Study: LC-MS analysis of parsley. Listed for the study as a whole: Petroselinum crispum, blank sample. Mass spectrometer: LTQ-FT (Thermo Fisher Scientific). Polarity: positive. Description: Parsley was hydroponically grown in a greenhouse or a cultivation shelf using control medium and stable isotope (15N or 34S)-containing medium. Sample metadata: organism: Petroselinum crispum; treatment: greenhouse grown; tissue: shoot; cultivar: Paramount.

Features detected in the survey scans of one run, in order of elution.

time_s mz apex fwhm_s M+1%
563 581.563 7.0e4 17 -
563 526.177 6.4e4 17 -
563 613.868 4.7e4 17 -
563 213.017 3.8e4 15 -
566 736.662 4.7e4 15 -
566 283.026 4.0e4 23 -
566 197.040 3.5e4 13 -
568 581.573 1.0e5 9 -
568 526.186 9.0e4 13 -
568 613.880 7.2e4 12 -
568 480.433 6.5e4 8 -
568 552.498 5.9e4 13 -
568 1104.953 5.7e4 10 -
568 849.975 4.8e4 10 -
568 480.424 4.6e4 17 -
568 356.454 3.3e4 11 -
568 334.851 3.3e4 11 -
568 690.597 3.0e4 6 -
568 424.999 2.7e4 17 -
568 502.261 2.6e4 17 -
570 169.045 2.7e4 15 -
572 650.002 1.3e5 13 -
572 480.443 9.0e4 10 -
572 690.625 8.1e4 17 -
572 442.009 7.3e4 10 -
572 1104.980 7.0e4 17 -
572 356.458 5.9e4 17 -
572 849.993 5.8e4 17 -
572 409.268 5.7e4 9 -
572 334.856 5.3e4 13 -
572 381.043 5.1e4 9 -
574 257.977 9.0e4 17 -
574 266.016 6.6e4 21 -
574 1004.563 4.1e4 19 -
576 581.612 1.2e5 9 -
576 356.475 3.9e4 7 -
576 439.931 3.7e4 20 -
576 234.961 2.7e4 15 -
577 650.040 1.2e5 39 -
577 213.018 8.0e4 33 -
